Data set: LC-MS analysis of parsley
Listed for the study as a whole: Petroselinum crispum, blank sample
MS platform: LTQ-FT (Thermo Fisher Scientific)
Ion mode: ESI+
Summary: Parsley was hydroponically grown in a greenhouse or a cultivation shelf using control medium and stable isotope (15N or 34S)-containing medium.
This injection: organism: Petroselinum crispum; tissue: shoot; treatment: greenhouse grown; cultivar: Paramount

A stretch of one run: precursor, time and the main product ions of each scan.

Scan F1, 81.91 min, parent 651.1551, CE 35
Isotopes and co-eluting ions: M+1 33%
565.139[6]
519.145[57]
433.124[6]
271.030[100]

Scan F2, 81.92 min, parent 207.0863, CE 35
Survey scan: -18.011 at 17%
189.036[100]
177.033[23]
176.082[9]
150.988[56]
146.856[24]
145.010[20]
133.045[26]
128.926[33]
110.967[9]
88.908[14]

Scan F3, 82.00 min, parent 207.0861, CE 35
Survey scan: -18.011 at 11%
188.978[100]
178.952[13]
177.078[65]
175.951[17]
151.031[62]
149.047[16]
147.045[17]
144.987[23]
133.063[34]
128.888[33]

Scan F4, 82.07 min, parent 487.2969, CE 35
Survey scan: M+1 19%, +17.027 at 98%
431.197[100]
375.219[36]

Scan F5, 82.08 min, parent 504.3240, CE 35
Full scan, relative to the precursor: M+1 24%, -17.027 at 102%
487.281[100]
455.064[4]
445.395[26]
444.393[8]
431.278[7]
360.341[3]
301.114[3]
251.162[5]
219.281[4]

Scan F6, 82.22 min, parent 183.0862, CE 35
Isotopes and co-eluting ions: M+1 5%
164.922[100]
147.035[65]
129.011[9]
122.974[3]
110.993[3]
68.969[3]

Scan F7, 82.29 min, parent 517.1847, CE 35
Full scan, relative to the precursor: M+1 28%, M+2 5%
499.431[10]
498.334[8]
481.354[6]
412.205[10]
407.456[8]
393.090[7]
329.245[5]
323.079[100]
291.230[41]
271.146[26]

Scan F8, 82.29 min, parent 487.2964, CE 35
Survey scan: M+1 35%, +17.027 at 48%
431.175[100]
375.141[37]

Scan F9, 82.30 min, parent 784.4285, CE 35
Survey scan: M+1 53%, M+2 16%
622.326[100]
604.334[14]

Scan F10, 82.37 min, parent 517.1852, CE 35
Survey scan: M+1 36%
500.286[8]
499.229[16]
498.411[13]
429.510[9]
323.071[100]
311.271[7]
291.195[20]
277.252[8]
271.037[14]
161.176[5]

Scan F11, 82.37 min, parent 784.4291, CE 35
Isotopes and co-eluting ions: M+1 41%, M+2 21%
622.320[100]
604.325[16]

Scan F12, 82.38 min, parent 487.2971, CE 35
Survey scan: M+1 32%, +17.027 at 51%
431.116[100]
375.162[42]

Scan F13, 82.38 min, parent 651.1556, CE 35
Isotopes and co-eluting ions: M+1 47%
565.023[5]
519.109[65]
433.082[6]
271.053[100]

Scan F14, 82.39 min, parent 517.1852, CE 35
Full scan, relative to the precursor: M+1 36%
501.376[11]
499.934[29]
487.212[100]
443.298[13]
431.275[49]
366.255[8]
324.326[41]
323.269[28]
291.278[23]
268.279[14]

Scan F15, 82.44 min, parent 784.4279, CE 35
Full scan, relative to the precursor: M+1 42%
622.314[100]
604.371[14]

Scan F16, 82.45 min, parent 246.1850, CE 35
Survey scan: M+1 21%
147.975[19]
121.987[100]
105.010[65]

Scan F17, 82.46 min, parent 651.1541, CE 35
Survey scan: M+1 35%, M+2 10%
565.092[6]
519.111[60]
433.106[4]
271.031[100]

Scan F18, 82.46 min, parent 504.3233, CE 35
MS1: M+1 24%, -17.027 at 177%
487.232[100]
486.520[14]
468.895[6]

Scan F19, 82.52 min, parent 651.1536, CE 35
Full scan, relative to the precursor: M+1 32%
565.240[5]
519.156[67]
475.072[3]
433.045[6]
271.135[100]

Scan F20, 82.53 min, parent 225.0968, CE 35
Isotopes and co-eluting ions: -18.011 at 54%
209.074[22]
207.028[100]
196.974[23]
189.114[15]
183.998[35]
183.059[44]
179.041[17]
169.026[21]
165.023[17]
146.966[16]

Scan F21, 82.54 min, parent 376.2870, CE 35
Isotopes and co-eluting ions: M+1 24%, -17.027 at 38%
367.287[12]
359.042[7]
358.302[35]
340.857[5]
320.172[100]
319.066[28]
312.893[6]
271.179[5]
264.246[17]
263.151[4]

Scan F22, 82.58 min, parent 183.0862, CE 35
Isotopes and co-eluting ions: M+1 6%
164.943[100]
146.987[62]
129.018[11]
110.946[4]
68.904[4]

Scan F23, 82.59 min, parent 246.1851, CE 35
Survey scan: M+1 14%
148.063[18]
122.032[100]
104.940[65]

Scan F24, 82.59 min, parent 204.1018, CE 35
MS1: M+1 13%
189.045[100]
187.998[7]
176.078[4]
173.973[5]
163.060[6]
162.088[3]
148.075[3]
147.010[6]
143.990[4]
107.014[3]

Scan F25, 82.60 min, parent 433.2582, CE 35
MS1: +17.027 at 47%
415.369[26]
401.246[3]
397.126[5]
375.275[5]
271.030[100]
269.042[20]
251.246[78]
233.151[15]
215.211[10]
146.881[4]

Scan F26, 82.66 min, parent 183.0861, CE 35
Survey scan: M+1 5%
164.961[100]
146.933[62]
129.009[12]
111.024[3]
68.912[4]

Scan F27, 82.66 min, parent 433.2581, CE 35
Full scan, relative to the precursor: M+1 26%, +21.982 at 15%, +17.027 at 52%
415.122[27]
271.140[28]
269.055[32]
251.157[100]
233.103[24]
215.144[20]
165.029[3]
146.926[9]

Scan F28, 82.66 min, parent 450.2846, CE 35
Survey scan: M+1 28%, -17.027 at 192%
444.270[12]
441.870[19]
433.137[56]
432.391[100]
431.676[32]
397.471[19]
367.315[16]
359.338[15]
338.100[12]
320.915[15]

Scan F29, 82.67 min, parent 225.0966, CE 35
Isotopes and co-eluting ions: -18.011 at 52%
208.934[16]
207.042[100]
196.984[10]
193.137[11]
189.065[11]
183.926[45]
182.921[30]
179.006[15]
169.098[12]
165.006[15]

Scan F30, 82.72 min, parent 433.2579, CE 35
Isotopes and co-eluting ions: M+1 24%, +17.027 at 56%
415.069[21]
414.363[4]
271.121[8]
269.048[28]
251.140[100]
233.129[23]
215.230[22]
147.081[6]

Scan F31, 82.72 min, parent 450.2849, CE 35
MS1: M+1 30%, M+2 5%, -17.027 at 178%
432.976[57]
432.214[100]
415.248[22]
414.445[35]
388.202[17]
376.293[32]
353.971[19]
349.367[21]
280.212[17]
223.786[16]

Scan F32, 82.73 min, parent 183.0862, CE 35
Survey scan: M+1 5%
164.916[100]
146.957[64]
128.929[11]
110.923[3]
99.016[3]
68.914[4]

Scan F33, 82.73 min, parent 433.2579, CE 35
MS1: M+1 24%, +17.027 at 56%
416.187[48]
402.289[16]
272.162[14]
270.119[24]
252.218[100]
251.144[68]
234.135[17]
216.165[18]
215.144[12]
147.036[8]

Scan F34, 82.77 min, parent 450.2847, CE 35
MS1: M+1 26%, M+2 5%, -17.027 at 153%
433.390[10]
432.722[100]
432.047[87]
380.282[18]
371.217[20]
362.414[9]
301.093[10]
253.040[8]
251.318[35]
205.985[8]

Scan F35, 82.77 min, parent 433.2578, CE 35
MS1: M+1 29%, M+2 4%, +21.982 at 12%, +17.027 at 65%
415.933[61]
402.175[26]
272.230[16]
270.118[35]
268.988[27]
252.261[100]
251.188[59]
234.201[53]
216.115[20]
215.264[28]

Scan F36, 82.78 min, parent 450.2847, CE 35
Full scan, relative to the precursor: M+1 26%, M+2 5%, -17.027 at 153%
434.195[52]
433.311[100]
415.414[18]
407.187[14]
393.200[19]
391.388[50]
389.421[25]
377.199[17]
363.298[25]
231.105[12]

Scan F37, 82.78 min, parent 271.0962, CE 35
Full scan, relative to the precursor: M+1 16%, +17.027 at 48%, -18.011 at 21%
202.974[100]

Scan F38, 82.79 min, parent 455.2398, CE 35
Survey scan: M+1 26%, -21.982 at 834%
291.220[100]

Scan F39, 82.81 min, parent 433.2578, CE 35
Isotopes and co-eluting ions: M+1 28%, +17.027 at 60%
416.321[18]
272.115[13]
270.185[19]
252.199[100]
251.033[43]
234.197[23]
233.148[13]
216.231[29]
215.176[20]
147.098[12]

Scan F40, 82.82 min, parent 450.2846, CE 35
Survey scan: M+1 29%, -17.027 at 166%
434.106[59]
433.222[100]
407.340[9]
405.238[10]
397.435[9]
393.136[35]
391.235[11]
377.105[24]
363.299[14]
317.233[10]

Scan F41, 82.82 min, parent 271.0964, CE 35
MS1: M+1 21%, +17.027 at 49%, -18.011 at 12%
203.020[100]

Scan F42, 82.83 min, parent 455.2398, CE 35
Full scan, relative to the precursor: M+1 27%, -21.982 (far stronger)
291.207[100]

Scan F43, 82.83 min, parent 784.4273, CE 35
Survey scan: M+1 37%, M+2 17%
622.363[100]
604.428[16]

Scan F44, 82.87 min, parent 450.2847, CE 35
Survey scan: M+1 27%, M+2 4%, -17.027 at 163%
434.062[100]
433.222[46]
415.138[8]
393.278[13]
391.362[11]
389.470[3]
349.358[4]
293.084[4]
251.260[4]
233.096[4]

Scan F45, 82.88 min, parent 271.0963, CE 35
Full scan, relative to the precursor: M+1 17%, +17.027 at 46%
202.998[100]

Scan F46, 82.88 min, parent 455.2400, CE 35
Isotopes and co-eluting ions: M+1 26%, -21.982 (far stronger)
291.193[100]

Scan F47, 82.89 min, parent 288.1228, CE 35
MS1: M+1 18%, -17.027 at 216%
271.083[28]
270.082[19]
255.141[10]
242.057[5]
216.228[5]
204.048[100]
202.963[58]
202.082[7]
144.115[12]
106.080[8]

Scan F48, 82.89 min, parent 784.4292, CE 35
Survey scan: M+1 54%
622.361[100]
604.359[15]

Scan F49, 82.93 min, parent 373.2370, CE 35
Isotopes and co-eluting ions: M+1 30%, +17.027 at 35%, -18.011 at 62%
355.241[100]
354.266[40]
337.080[31]
330.341[14]
314.914[11]
283.316[33]
279.228[12]
272.921[18]
265.023[11]
174.984[12]

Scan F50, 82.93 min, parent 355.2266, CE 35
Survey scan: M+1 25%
337.254[70]
299.169[9]
281.112[5]
257.067[73]
255.243[7]
231.123[6]
205.130[8]
191.082[18]
151.057[6]
149.106[100]

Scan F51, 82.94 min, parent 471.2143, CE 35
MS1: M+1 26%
452.313[10]
430.135[9]
413.256[3]
396.990[5]
359.335[4]
307.160[100]
233.206[5]

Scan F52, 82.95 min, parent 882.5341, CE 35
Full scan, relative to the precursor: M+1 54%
860.285[100]
779.684[23]
736.418[23]
720.426[23]
558.616[30]
460.949[50]
424.125[32]
419.505[23]
364.145[55]
310.844[54]

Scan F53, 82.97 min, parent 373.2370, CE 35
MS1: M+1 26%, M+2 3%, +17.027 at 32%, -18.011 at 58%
354.318[100]
336.054[39]
329.207[54]
313.307[48]
284.343[41]
283.313[60]
233.177[46]
210.861[38]
150.844[95]
149.026[50]

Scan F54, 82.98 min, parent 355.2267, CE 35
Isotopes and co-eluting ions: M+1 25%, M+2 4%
337.353[37]
336.683[4]
299.193[4]
281.315[4]
257.115[42]
255.239[4]
231.183[4]
205.172[6]
191.145[11]
149.035[100]

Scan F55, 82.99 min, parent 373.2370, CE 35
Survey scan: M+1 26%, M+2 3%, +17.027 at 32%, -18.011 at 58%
356.324[100]
343.270[11]
338.780[24]
332.145[11]
328.261[15]
313.291[17]
303.332[10]
299.872[10]
255.181[12]
190.207[12]

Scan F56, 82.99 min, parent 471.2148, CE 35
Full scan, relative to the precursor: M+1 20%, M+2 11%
453.513[12]
447.697[5]
430.238[10]
425.290[6]
413.427[5]
395.411[6]
341.339[5]
307.162[100]
251.110[5]
149.074[5]

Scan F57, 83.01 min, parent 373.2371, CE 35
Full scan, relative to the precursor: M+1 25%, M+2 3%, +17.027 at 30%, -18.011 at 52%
357.170[20]
355.238[100]
354.277[26]
331.664[24]
283.173[32]
273.138[34]
255.061[22]
235.221[28]
206.832[18]
146.969[20]

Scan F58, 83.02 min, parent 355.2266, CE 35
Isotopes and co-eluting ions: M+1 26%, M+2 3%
337.191[39]
299.327[5]
281.166[3]
257.232[42]
255.144[4]
231.182[3]
205.112[5]
191.110[13]
149.024[100]

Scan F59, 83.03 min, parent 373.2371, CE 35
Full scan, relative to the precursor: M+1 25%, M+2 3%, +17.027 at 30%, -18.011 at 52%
356.375[100]
338.387[14]
326.183[21]
312.221[52]
311.128[9]
300.251[7]
284.300[9]
273.321[9]
256.051[17]
176.017[10]

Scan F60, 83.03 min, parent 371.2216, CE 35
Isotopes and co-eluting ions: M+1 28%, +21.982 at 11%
355.095[29]
352.705[100]
295.347[16]
288.340[13]
283.081[17]
239.005[10]
174.837[21]
169.015[18]
148.884[22]
109.938[10]

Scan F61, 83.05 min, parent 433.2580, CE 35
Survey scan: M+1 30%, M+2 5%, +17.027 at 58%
415.212[15]
414.458[4]
268.955[31]
251.117[100]
233.182[26]
215.210[22]
165.121[3]
147.047[9]

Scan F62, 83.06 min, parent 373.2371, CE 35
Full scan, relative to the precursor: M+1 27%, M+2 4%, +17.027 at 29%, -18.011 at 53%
356.349[100]
353.907[25]
346.294[23]
338.352[5]
318.228[7]
285.877[11]
215.823[6]
182.214[9]
152.014[9]
147.968[6]

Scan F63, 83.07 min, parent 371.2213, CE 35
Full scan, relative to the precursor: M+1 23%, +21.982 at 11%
355.091[22]
353.274[100]
338.659[14]
325.280[19]
313.863[14]
296.307[19]
294.297[27]
293.120[16]
258.264[16]
253.286[15]

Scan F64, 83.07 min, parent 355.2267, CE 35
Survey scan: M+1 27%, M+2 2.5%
338.346[100]
300.249[11]
282.256[8]
258.227[57]
257.320[36]
205.187[7]
192.148[13]
191.166[13]
150.046[46]
149.052[58]

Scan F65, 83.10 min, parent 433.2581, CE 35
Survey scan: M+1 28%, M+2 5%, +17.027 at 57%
415.053[17]
269.155[30]
268.336[4]
251.211[100]
233.265[24]
215.167[22]
146.929[7]

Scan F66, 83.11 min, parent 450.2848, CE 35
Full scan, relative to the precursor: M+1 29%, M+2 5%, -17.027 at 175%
432.858[100]
269.071[6]
251.104[5]

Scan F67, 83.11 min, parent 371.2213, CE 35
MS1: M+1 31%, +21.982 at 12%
362.395[19]
355.355[47]
352.658[100]
341.139[15]
339.342[32]
271.261[21]
255.105[22]
243.228[21]
231.104[29]
184.164[22]

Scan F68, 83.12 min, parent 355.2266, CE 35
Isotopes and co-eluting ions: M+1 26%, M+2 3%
338.250[100]
300.345[9]
258.192[76]
257.229[32]
256.163[7]
205.101[5]
192.124[16]
190.997[13]
150.049[46]
148.966[67]

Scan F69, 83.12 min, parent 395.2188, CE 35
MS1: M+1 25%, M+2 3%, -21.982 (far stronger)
378.988[7]
377.142[63]
336.715[6]
325.847[16]
311.331[10]
257.067[17]
245.077[100]
190.078[9]
189.036[7]
146.952[7]

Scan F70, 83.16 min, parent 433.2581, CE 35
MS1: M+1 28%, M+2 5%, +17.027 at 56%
415.258[16]
269.034[32]
251.136[100]
233.131[25]
215.156[23]
147.043[7]

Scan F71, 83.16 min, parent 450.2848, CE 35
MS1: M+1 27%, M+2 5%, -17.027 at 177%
433.021[100]
432.318[22]
269.132[10]
251.232[9]

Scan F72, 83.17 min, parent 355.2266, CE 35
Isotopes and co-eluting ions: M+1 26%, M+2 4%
338.358[94]
337.687[9]
300.220[15]
258.090[83]
257.265[50]
256.275[9]
192.018[20]
191.051[15]
150.133[80]
149.014[100]

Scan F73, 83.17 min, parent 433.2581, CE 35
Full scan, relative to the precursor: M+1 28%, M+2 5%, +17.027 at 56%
416.255[34]
415.452[19]
351.061[54]
270.098[27]
268.917[25]
252.074[100]
251.137[56]
234.106[27]
216.109[18]
215.105[17]

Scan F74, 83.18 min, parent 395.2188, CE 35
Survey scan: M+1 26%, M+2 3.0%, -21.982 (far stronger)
377.378[57]
376.686[14]
366.719[5]
337.324[15]
311.241[24]
293.107[9]
261.259[6]
257.094[13]
245.075[100]
223.256[7]

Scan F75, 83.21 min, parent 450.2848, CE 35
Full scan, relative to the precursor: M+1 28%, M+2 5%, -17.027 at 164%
433.058[100]
432.309[32]
414.678[4]
361.106[6]
319.694[3]
268.828[7]

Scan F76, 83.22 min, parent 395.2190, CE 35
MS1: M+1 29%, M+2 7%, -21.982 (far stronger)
379.299[7]
377.157[56]
339.256[3]
335.346[5]
311.123[5]
293.211[4]
257.240[4]
245.153[100]
195.053[3]

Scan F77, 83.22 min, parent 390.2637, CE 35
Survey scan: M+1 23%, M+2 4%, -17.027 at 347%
376.257[47]
373.249[58]
333.415[45]
323.352[33]
317.066[27]
316.117[63]
257.169[100]
249.142[52]
238.983[22]
151.081[23]

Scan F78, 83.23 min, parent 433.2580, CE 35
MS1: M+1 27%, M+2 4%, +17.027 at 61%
416.739[22]
415.995[69]
351.213[87]
272.270[30]
271.245[15]
270.061[28]
268.947[15]
252.317[100]
251.189[36]
216.219[27]

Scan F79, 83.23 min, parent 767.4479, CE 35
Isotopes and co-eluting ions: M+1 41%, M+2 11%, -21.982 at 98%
749.280[83]
748.491[23]
735.195[31]
706.586[47]
705.282[100]
687.198[24]
549.186[23]
467.237[37]
394.396[37]
313.363[47]

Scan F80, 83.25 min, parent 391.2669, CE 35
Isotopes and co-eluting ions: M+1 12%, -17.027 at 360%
382.044[36]
373.200[45]
363.204[60]
345.318[93]
333.066[28]
322.338[71]
316.183[100]
279.299[26]
257.145[40]
243.083[35]

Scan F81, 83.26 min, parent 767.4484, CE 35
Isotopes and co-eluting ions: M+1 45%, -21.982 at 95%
749.487[20]
748.330[22]
707.143[9]
706.045[38]
704.965[100]
468.155[22]
467.244[11]
407.162[9]
394.792[21]
313.243[20]

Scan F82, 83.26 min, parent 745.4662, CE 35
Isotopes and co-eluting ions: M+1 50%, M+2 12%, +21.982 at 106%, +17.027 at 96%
727.761[37]
727.134[100]
699.662[32]
629.283[37]
613.444[46]
543.308[47]
505.595[31]
369.367[53]
355.364[24]
239.019[24]

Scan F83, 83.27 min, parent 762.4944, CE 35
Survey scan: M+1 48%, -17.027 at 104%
744.328[100]
730.074[21]
726.269[31]
718.350[36]
708.570[31]
615.204[21]
575.815[17]
491.543[32]
461.905[20]
454.325[24]

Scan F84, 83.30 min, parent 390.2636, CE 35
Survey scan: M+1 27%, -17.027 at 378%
382.805[30]
382.146[30]
374.188[23]
373.313[57]
363.050[25]
347.144[23]
316.212[100]
307.304[32]
289.066[23]
187.130[23]

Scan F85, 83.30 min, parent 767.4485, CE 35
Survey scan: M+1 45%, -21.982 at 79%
749.344[27]
748.576[7]
706.284[33]
705.278[100]
687.384[9]
468.449[9]
467.546[25]
454.299[11]
355.293[7]
313.176[15]

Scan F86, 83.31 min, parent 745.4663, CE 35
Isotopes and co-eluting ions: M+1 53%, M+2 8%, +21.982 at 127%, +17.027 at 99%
727.377[100]
686.326[40]
685.570[26]
663.572[28]
657.194[29]
647.420[27]
521.391[26]
486.665[27]
462.669[27]
397.060[31]

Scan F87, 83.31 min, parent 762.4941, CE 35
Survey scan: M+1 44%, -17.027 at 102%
744.340[56]
734.465[78]
717.243[51]
632.400[82]
602.333[95]
562.838[70]
454.337[80]
436.050[93]
383.191[52]
363.327[100]

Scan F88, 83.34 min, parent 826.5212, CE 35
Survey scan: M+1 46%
779.288[41]
730.093[35]
664.398[100]
663.277[35]
582.370[44]
570.593[52]
568.405[55]
455.507[34]
453.475[46]
451.435[65]

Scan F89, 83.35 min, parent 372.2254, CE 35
354.219[100]
310.313[6]
293.149[5]
255.928[6]
206.212[17]
205.118[9]
204.109[7]
203.143[15]
189.105[5]
165.120[7]

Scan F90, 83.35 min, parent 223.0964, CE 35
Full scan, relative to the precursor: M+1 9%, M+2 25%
208.160[16]
195.014[91]
193.098[100]
191.048[7]
181.977[27]
165.113[24]
163.128[5]
135.068[3]

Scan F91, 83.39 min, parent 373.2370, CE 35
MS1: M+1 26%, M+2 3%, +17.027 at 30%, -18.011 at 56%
355.204[100]
337.303[36]
317.269[15]
273.118[68]
259.121[10]
255.194[20]
235.169[23]
191.061[27]
175.052[14]
151.068[14]

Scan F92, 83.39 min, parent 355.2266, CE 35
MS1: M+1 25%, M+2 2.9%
337.172[35]
299.192[5]
281.159[4]
257.171[36]
255.255[3]
231.158[3]
205.123[6]
191.047[11]
149.040[100]

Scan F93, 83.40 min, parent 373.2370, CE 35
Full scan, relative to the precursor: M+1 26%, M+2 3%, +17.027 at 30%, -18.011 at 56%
331.971[66]
319.180[40]
313.848[39]
294.839[67]
284.181[44]
258.209[55]
243.269[41]
199.195[39]
151.098[100]
150.017[38]

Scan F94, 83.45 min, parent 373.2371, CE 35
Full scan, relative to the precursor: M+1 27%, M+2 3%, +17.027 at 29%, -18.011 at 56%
355.247[100]
337.296[26]
299.150[11]
273.198[53]
259.049[15]
255.160[25]
243.280[8]
235.145[16]
190.982[25]
175.078[8]

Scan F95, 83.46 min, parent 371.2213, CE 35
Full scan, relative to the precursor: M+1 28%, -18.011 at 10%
355.056[30]
353.283[100]
352.367[55]
339.303[17]
295.064[10]
268.963[14]
257.173[14]
233.132[26]
203.190[15]
149.097[18]

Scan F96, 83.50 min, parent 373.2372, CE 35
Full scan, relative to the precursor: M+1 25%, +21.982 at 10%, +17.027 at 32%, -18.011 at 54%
355.361[100]
337.402[21]
317.174[10]
283.297[10]
273.146[30]
255.169[11]
235.156[22]
191.038[21]
175.108[10]
151.157[11]

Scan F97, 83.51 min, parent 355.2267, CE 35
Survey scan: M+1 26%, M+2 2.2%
337.193[37]
313.241[3]
299.237[5]
271.193[3]
257.127[38]
255.218[4]
231.186[4]
205.049[6]
191.129[11]
149.049[100]

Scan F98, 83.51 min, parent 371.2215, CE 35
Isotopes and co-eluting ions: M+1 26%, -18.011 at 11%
357.275[15]
354.394[22]
353.330[100]
352.337[22]
327.117[25]
294.951[12]
263.165[12]
255.052[15]
207.081[12]
149.074[16]

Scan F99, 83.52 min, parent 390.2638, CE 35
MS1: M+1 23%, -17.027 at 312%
376.149[59]
373.925[46]
372.354[100]
363.236[34]
357.987[64]
344.311[29]
300.269[50]
164.902[57]
155.143[48]
136.941[30]

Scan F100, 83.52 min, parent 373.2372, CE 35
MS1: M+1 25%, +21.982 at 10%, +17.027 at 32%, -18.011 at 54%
364.846[23]
356.160[100]
337.994[36]
326.309[21]
312.333[57]
278.749[18]
259.227[17]
256.257[20]
195.128[18]
192.177[19]

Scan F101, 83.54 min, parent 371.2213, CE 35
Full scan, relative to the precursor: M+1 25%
355.159[37]
354.192[12]
353.325[100]
327.171[33]
325.235[12]
301.088[10]
295.003[12]
221.083[11]
185.051[10]
148.832[12]

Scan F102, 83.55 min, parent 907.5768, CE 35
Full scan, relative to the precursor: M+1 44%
889.410[4]
454.267[100]
436.215[21]
393.137[3]
313.303[28]
282.252[4]

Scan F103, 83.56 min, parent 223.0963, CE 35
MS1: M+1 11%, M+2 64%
208.052[19]
206.963[4]
194.996[93]
193.038[100]
191.001[8]
182.008[25]
165.133[22]
163.066[5]
135.092[4]

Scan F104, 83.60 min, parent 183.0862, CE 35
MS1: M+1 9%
164.915[100]
147.012[63]
128.914[12]
111.003[3]
99.004[3]
68.908[4]

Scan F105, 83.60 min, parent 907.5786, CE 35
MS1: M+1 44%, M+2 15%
889.433[5]
585.627[6]
454.263[100]
453.653[12]
436.115[17]
350.095[3]
313.304[24]

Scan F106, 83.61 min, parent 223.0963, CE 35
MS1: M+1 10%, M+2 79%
208.052[19]
206.962[7]
195.023[97]
193.058[100]
191.046[8]
182.024[26]
165.016[23]
163.105[5]
135.041[3]

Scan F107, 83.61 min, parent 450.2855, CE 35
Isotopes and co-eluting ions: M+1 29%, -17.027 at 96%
433.270[83]
422.098[29]
392.181[31]
387.138[53]
361.262[50]
358.887[27]
351.663[25]
334.193[100]
265.159[50]
261.143[30]

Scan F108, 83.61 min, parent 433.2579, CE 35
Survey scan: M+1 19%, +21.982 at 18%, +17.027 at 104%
416.288[5]
415.279[19]
403.175[4]
271.110[51]
269.196[36]
251.226[100]
233.156[24]
215.229[30]
195.239[4]
147.039[6]

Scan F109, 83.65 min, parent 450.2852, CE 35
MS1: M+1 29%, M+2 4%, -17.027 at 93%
433.397[100]
432.262[39]
405.682[38]
404.690[25]
397.350[33]
394.999[42]
349.188[27]
283.102[40]
214.085[35]
142.057[32]

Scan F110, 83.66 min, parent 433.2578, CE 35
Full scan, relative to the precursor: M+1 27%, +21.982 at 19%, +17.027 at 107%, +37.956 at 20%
415.282[26]
373.151[6]
271.181[65]
269.147[36]
251.222[100]
233.254[29]
215.152[33]
191.191[4]
146.938[8]
134.942[5]

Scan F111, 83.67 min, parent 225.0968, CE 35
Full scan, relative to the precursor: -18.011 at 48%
210.118[26]
208.989[46]
207.027[100]
197.083[90]
195.096[50]
192.958[23]
189.122[25]
183.988[68]
182.958[47]
165.001[38]

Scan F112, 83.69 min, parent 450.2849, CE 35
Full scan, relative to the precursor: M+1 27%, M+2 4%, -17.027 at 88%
433.253[61]
432.497[100]
414.489[21]
404.319[9]
391.742[30]
374.132[10]
336.303[12]
312.745[9]
267.238[9]
153.171[10]

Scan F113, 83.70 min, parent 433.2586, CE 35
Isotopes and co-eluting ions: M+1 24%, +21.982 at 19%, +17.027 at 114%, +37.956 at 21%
415.110[33]
271.065[32]
269.101[39]
251.170[100]
233.184[24]
215.274[20]
195.170[4]
191.080[4]
151.121[3]
147.105[5]

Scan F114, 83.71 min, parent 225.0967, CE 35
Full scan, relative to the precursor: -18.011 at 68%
209.059[42]
208.248[13]
207.006[100]
197.095[44]
194.867[22]
189.151[15]
183.976[25]
183.206[35]
179.017[12]
165.113[25]

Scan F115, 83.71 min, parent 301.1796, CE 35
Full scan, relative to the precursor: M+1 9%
287.231[12]
286.035[100]
283.192[11]
259.193[3]
245.183[3]
241.166[18]

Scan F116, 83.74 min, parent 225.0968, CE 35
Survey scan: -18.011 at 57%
208.926[47]
207.035[100]
197.058[18]
195.020[19]
193.077[12]
188.961[18]
183.976[30]
183.080[30]
169.131[12]
164.989[12]

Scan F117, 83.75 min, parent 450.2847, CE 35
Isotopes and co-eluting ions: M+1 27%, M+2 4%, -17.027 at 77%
433.947[100]
433.253[49]
393.241[47]
391.375[19]
366.360[10]
337.027[9]
304.906[7]
299.026[7]
279.017[9]
184.169[7]

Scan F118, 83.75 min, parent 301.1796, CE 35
287.148[11]
286.067[100]
283.181[15]
269.239[11]
259.202[4]
255.234[4]
241.151[17]
